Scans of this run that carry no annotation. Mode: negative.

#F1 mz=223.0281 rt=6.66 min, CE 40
DOMINANT (over 40%): 223.0279. MINOR (up to 10%): 74.9896 93.0002 116.9948 149.0087 154.9920 175.0005 179.1451 182.9870 183.0054 194.9889 202.9930 203.0135 206.9965.

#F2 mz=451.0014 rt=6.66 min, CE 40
DOMINANT (over 40%): 300.9992 342.9874 350.9948 370.9920 390.9944 411.0016 430.9921. INTERMEDIATE (10 to 40%): 110.9758 112.9852 178.9640 278.9878 314.9928 362.9908 364.9882.

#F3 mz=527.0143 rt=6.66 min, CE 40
DOMINANT (over 40%): 300.9869 362.9905 426.9935 446.9969 467.0019 487.0101 507.0074. INTERMEDIATE (10 to 40%): 108.9900 243.8419 342.9843 344.8602 352.9865 391.0139 407.0096.

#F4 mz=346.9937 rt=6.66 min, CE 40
DOMINANT (over 40%): 306.9863 326.9932 346.9913. INTERMEDIATE (10 to 40%): 214.9782 215.0045 240.9886 278.9900. MINOR (up to 10%): 190.9937 235.2091 238.9947 259.0023 286.9981 298.9976 303.1941.

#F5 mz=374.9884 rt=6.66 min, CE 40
DOMINANT (over 40%): 102.9569 137.0961 307.1908 314.9936 329.1734 334.9908 354.9932. INTERMEDIATE (10 to 40%): 223.1338 240.9931 266.9912 274.9987 295.0051 306.9875 359.0120.

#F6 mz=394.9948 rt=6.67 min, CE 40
DOMINANT (over 40%): 102.9477 146.9378 190.9280 240.9889 314.9932 334.9901 354.9969 375.0002. INTERMEDIATE (10 to 40%): 268.9892 278.9911 290.9922 306.9887 326.9930 330.9879.

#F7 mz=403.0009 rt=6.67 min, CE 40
DOMINANT (over 40%): 214.2743 362.9968 382.9898 402.9986. INTERMEDIATE (10 to 40%): 266.9908 276.9947 278.9904 283.0026 300.9891 302.9929 314.9927 316.9820 322.9979 342.9907.

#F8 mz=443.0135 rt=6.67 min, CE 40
DOMINANT (over 40%): 102.9558 112.9843 238.9321 314.9930 329.1731 342.9893 362.9951 382.9926 402.9940 423.0018. INTERMEDIATE (10 to 40%): 170.9452 300.9764 307.1943 375.1852.

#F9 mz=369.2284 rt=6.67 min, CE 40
DOMINANT (over 40%): 369.2279. INTERMEDIATE (10 to 40%): 225.1491 288.9944 328.9915 348.9982. MINOR (up to 10%): 164.9264 174.9579 240.9921 252.9931 268.9886 280.9893 308.9948 309.2116 340.9893.

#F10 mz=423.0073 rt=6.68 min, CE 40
DOMINANT (over 40%): 403.0004 423.0078. INTERMEDIATE (10 to 40%): 214.2727 276.9946 298.9984 300.9984 314.9928 316.9909 335.0002 342.9896 362.9957 383.0007. MINOR (up to 10%): 218.9841 278.9890.

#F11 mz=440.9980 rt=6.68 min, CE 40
DOMINANT (over 40%): 146.9603 174.9553 214.9779 304.9135 316.9850 380.9869 400.9968 421.0028. INTERMEDIATE (10 to 40%): 215.0029 264.9933 266.9887 314.9910 352.9906 361.0031.

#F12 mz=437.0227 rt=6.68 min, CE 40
DOMINANT (over 40%): 369.2276 376.9953 397.0007 416.9998. INTERMEDIATE (10 to 40%): 164.9286 225.1525 252.9933 288.9945 290.9850 301.0089 309.0006 336.9984 356.9909 391.1442.

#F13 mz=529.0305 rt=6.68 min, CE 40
DOMINANT (over 40%): 213.8384. INTERMEDIATE (10 to 40%): 300.9861 364.9973 448.9957 509.0163. MINOR (up to 10%): 276.9920 290.9876 344.9997 352.9902 385.0185 404.9998 408.9799 469.0116 489.0062.

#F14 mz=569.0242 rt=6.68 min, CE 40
DOMINANT (over 40%): 301.0105 364.9857 384.9936 425.0049 448.9948 489.0092 529.0097 549.0085 569.0201. INTERMEDIATE (10 to 40%): 92.9948 112.9855 300.9701 404.9974 468.9955.

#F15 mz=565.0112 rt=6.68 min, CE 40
DOMINANT (over 40%): 300.9931 361.1704 485.0055 525.0161 545.0178. INTERMEDIATE (10 to 40%): 112.9855 157.0130 174.9559 292.9895 341.0050 361.0144 381.0208 464.9861 505.0027.

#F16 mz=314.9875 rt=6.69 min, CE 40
DOMINANT (over 40%): 228.9888 266.9853 294.9864. INTERMEDIATE (10 to 40%): 110.9747 178.9502 178.9912 216.9897 226.9923 244.9836 246.9997 264.9931 274.9980 300.9843. MINOR (up to 10%): 295.0175.

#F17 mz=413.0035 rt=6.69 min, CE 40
DOMINANT (over 40%): 214.0838 352.9937 372.9995 392.9972 413.0043. INTERMEDIATE (10 to 40%): 168.9910 240.9927 264.9937 300.9862 302.9918 306.9816 312.9965 324.9959 332.9951.

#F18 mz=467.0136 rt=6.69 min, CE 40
DOMINANT (over 40%): 96.9600 386.9980 406.9992 427.0018 446.9966. INTERMEDIATE (10 to 40%): 240.9919 290.9892 298.9984 301.0073 302.9891 322.9946 338.9912 340.9885 366.9886.

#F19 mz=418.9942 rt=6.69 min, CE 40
DOMINANT (over 40%): 214.0949 338.9950 358.9991 378.9918 399.0018. INTERMEDIATE (10 to 40%): 216.9919 252.9910 271.0019 290.9922 298.9991 300.9991 302.9926 318.9905 330.9864.

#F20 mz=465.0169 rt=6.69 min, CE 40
DOMINANT (over 40%): 96.9587 216.0484 364.9983 385.0005 425.0032 445.0038. INTERMEDIATE (10 to 40%): 240.9918 252.9915 288.9933 290.9886 341.0055 358.9979 376.9904 404.9952.

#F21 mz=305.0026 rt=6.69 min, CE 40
DOMINANT (over 40%): 146.9603 174.9555 264.9931. INTERMEDIATE (10 to 40%): 118.9653 178.9920 216.9889 244.9869 284.9970 300.9827. MINOR (up to 10%): 92.9951 214.9952 224.9985 228.9919 256.9869.

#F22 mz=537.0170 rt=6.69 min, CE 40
DOMINANT (over 40%): 214.2639 300.9831 537.0156. INTERMEDIATE (10 to 40%): 92.9949 95.0413 112.9856 276.9932 352.9896 372.9945 392.9948 457.0023 477.0005 497.0055 517.0060.

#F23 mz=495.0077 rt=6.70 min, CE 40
DOMINANT (over 40%): 112.9843 414.9968 475.0019 495.0056. INTERMEDIATE (10 to 40%): 86.9860 154.9748 222.9631 290.9526 300.9784 374.9935 395.0062 435.0029 455.0026 492.5508.

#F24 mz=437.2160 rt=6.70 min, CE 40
DOMINANT (over 40%): 369.2283 437.2161. INTERMEDIATE (10 to 40%): 164.9267 214.1216 225.1498 290.9869 336.9985 356.9893 376.9959 391.1430 397.0007 417.0014. MINOR (up to 10%): 273.0000 345.1440.

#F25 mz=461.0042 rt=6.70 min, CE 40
DOMINANT (over 40%): 213.9133 441.0010 460.9976. INTERMEDIATE (10 to 40%): 264.9911 301.0022 314.9883 347.1555 360.9993 380.9944 400.9965 420.9906. MINOR (up to 10%): 292.9863 332.9965 334.9976.

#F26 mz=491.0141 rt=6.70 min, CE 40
DOMINANT (over 40%): 213.8656. INTERMEDIATE (10 to 40%): 213.8404 300.9684 301.0100 314.9873 362.9923 364.9882 366.9855 370.9933 390.9937 411.0020 430.9941 451.0060 471.0084.

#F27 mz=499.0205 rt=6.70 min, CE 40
DOMINANT (over 40%): 213.8320 213.8717 226.9683 300.9863 314.9923 418.9997 439.0061 459.0013 479.0046. INTERMEDIATE (10 to 40%): 158.9785 355.0021 375.0057 378.9834 398.9960.

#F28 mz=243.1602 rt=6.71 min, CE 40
DOMINANT (over 40%): 146.9602 174.9554. INTERMEDIATE (10 to 40%): 118.9651 181.1591 225.1493 243.1600. MINOR (up to 10%): 202.9926 223.0016.

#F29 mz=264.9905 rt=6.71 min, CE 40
DOMINANT (over 40%): 216.9889 264.9892. INTERMEDIATE (10 to 40%): 96.9590 178.9919 197.1544 244.9827. MINOR (up to 10%): 112.9854 128.9958 194.9892 204.9927 217.1219 221.1545 224.9964 237.1474.

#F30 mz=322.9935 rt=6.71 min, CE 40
DOMINANT (over 40%): 216.9892 282.9846 302.9920. INTERMEDIATE (10 to 40%): 92.9955 166.9932 214.9922 234.9990 242.9906 252.9922 254.9892 256.9872 262.9928 283.0125 301.0074.

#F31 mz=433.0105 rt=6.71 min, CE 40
DOMINANT (over 40%): 216.0116 352.9933 372.9959 392.9968 412.9957. INTERMEDIATE (10 to 40%): 240.9920 276.9940 278.9904 300.9968 306.9859 312.9963 326.9933 333.0014 364.9927.

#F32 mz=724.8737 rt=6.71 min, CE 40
DOMINANT (over 40%): 54.0850 69.0763 81.9807 125.1547 141.8828 223.2119 300.9640 301.0070 710.5588.

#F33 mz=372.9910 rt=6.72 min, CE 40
DOMINANT (over 40%): 225.0083 264.9889 266.9868 332.9956 352.9944 357.0145. INTERMEDIATE (10 to 40%): 174.9557 208.9799 216.9890 284.9955 286.9935 292.9899 304.9151 312.9969.

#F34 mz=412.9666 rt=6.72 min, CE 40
DOMINANT (over 40%): 168.9888 214.1143 352.9922 368.9762 372.9966 392.9972. INTERMEDIATE (10 to 40%): 118.9928 218.9860 240.9935 264.9934 300.9755 306.9856 312.9967 332.9947.

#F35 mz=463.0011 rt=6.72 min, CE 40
DOMINANT (over 40%): 214.1283 214.1547 382.9998 402.9950 423.0009 443.0047. INTERMEDIATE (10 to 40%): 102.9488 146.9394 190.9306 290.9889 300.9701 301.0079 326.9907 362.9933.

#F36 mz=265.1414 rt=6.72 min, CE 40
DOMINANT (over 40%): 265.1436. INTERMEDIATE (10 to 40%): 96.9589 178.9921 197.1542 216.9890 244.9875. MINOR (up to 10%): 197.0039 214.9952 215.1652 217.1200 221.1544 224.9955 237.1477 245.0110.

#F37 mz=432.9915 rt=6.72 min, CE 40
DOMINANT (over 40%): 214.2643 352.9934 372.9939 392.9988 413.0051. INTERMEDIATE (10 to 40%): 214.2388 240.9926 264.9917 276.9940 278.9883 300.9810 306.9840 324.9963 332.9990.

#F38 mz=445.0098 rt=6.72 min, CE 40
DOMINANT (over 40%): 104.9536 112.9845 213.8580 213.8843 300.9983 364.9938 384.9874 404.9940 425.0031. INTERMEDIATE (10 to 40%): 240.9921 290.9903 331.1939 344.9980 377.1986.

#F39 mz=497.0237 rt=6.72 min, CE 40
DOMINANT (over 40%): 213.8487 213.8876 301.0000 437.0071 457.0055 477.0113. INTERMEDIATE (10 to 40%): 89.0241 112.9853 213.9195 264.9918 292.9896 376.9933 396.9923 416.9974.

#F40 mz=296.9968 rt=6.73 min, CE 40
DOMINANT (over 40%): 276.9893 296.9960. INTERMEDIATE (10 to 40%): 228.9887 248.9954 256.9830. MINOR (up to 10%): 140.9965 149.0089 160.9769 178.9939 190.9945 209.0038 211.0018 226.9943 264.9865.

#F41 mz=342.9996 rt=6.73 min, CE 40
DOMINANT (over 40%): 302.9923 322.9986. INTERMEDIATE (10 to 40%): 171.1018 216.9895 228.9921 234.9991 254.9894 256.9877 262.9933 266.9905 274.9972 282.9879 283.0079 300.9840.

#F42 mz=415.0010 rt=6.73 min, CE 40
DOMINANT (over 40%): 414.9984. INTERMEDIATE (10 to 40%): 240.9918 268.9874 278.9923 290.9912 300.9928 314.9931 326.9924 328.9814 334.9957 354.9930 374.9982 394.9970. MINOR (up to 10%): 266.9893.

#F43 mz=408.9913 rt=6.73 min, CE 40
DOMINANT (over 40%): 215.9823 302.9863 340.9824 348.9998 368.9879 388.9978. INTERMEDIATE (10 to 40%): 252.9931 288.9942 290.9881 300.9890 304.9883 308.9986 320.9995 328.9996.

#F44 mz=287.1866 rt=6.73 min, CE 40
DOMINANT (over 40%): 266.9904 287.1902. INTERMEDIATE (10 to 40%): 215.0582 216.9889 218.9847 219.1379 225.1860 226.9923 241.1807 246.9993. MINOR (up to 10%): 178.9940 206.9897 238.9921 259.1353.

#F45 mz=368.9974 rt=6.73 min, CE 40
DOMINANT (over 40%): 168.9886. INTERMEDIATE (10 to 40%): 118.9915 218.9858. MINOR (up to 10%): 164.9265 225.1497 288.9877 300.9953 308.9943 328.9805 348.9898.

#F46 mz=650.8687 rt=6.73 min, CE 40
DOMINANT (over 40%): 214.0877. INTERMEDIATE (10 to 40%): 159.0337 174.9579 214.0613 300.9954 603.0671. MINOR (up to 10%): 137.0907 242.9451.

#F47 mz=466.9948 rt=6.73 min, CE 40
DOMINANT (over 40%): 214.0629 447.0050 467.0000. INTERMEDIATE (10 to 40%): 96.9598 214.1012 290.9910 300.9917 302.9884 338.9922 340.9865 358.9968 386.9969 406.9999 426.9993.

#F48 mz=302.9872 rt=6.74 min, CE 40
DOMINANT (over 40%): 216.9892 282.9862. INTERMEDIATE (10 to 40%): 92.9954 116.9946 154.9933 166.9262 166.9939 214.9698 214.9946 234.9989 242.9910 254.9899 262.9979 283.0089.

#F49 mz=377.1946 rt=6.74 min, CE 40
DOMINANT (over 40%): 290.9854 309.2111 331.1891 356.9888 377.1962. INTERMEDIATE (10 to 40%): 80.9640 104.9527 209.1179 240.9885 288.9888 291.1969 300.9899 316.9921 336.9990.

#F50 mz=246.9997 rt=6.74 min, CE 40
DOMINANT (over 40%): 226.9929 247.0002. INTERMEDIATE (10 to 40%): 110.9747 140.9945 178.9474 178.9921 198.9990 206.9872 214.8326. MINOR (up to 10%): 130.9917 150.9532 176.9964 180.9892 214.8064.

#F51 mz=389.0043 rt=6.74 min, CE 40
DOMINANT (over 40%): 388.9993. INTERMEDIATE (10 to 40%): 204.9910 214.8771 214.9032 252.9925 288.9959 300.9913 302.9918 308.9960 320.9998 328.9930 340.9914 348.9988 368.9907.

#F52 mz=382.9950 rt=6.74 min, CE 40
DOMINANT (over 40%): 383.0005. INTERMEDIATE (10 to 40%): 110.9746 178.9498 178.9642 228.9924 266.9909 274.9973 283.0031 302.9926 314.9848 316.9885 322.9986 342.9918 363.0007.

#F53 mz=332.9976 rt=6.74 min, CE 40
DOMINANT (over 40%): 213.9040 264.9888 265.1431 266.9856 312.9969. INTERMEDIATE (10 to 40%): 112.9855 178.9939 216.9886 252.9874 272.9970 284.9994 292.9903 301.0065 304.9866.

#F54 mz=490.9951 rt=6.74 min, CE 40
DOMINANT (over 40%): 215.8306 451.0052 491.0008. INTERMEDIATE (10 to 40%): 112.9850 215.8570 300.9863 314.9895 362.9919 366.9851 382.9983 390.9944 411.0000 430.9934 471.0096.

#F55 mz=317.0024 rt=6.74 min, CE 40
DOMINANT (over 40%): 112.9845. INTERMEDIATE (10 to 40%): 180.9725. MINOR (up to 10%): 248.9639.

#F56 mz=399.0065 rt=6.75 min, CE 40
DOMINANT (over 40%): 338.9949 359.0011 378.9969 399.0027. INTERMEDIATE (10 to 40%): 252.9933 271.0020 288.9945 290.9851 298.9987 301.0016 317.2159 318.9884 331.2489 353.2317.

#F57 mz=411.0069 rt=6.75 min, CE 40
DOMINANT (over 40%): 214.2237 302.9919 350.9946 370.9899 390.9967. INTERMEDIATE (10 to 40%): 264.9922 301.0048 304.9901 322.9975 330.9883 340.9886 342.9931 343.2506 362.9958.

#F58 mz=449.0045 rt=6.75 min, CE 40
DOMINANT (over 40%): 214.1516 388.9949 408.9907 428.9916. INTERMEDIATE (10 to 40%): 214.1769 264.9921 285.0002 290.9877 301.0065 302.9913 320.9997 340.9904 348.9977 368.9892.

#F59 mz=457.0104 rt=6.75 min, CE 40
DOMINANT (over 40%): 300.9948 376.9937 397.0004 417.0007 437.0078 457.0124. INTERMEDIATE (10 to 40%): 112.9851 174.9574 288.9938 290.9897 326.9895 336.9965 357.0000 369.0031.

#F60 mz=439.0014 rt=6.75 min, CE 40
DOMINANT (over 40%): 378.9953 399.0037 418.9965 439.0052. INTERMEDIATE (10 to 40%): 68.9950 264.9925 290.9890 300.9893 302.9897 330.9882 338.9952 350.9940 358.9965 371.2495.

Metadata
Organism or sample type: Triticum aestivum
Mass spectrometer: Thermo Q Exactive HF-X Orbitrap
Method: negative polarity, C18
Strain: Zhengmai 7698
Extract: 80% methanol
Material: grain
This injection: chromatography: Reversed phase; Thermo Hypersil GOLD C18 (100 x 2.1mm, 1.9um); cultivar: ZM7698
Title: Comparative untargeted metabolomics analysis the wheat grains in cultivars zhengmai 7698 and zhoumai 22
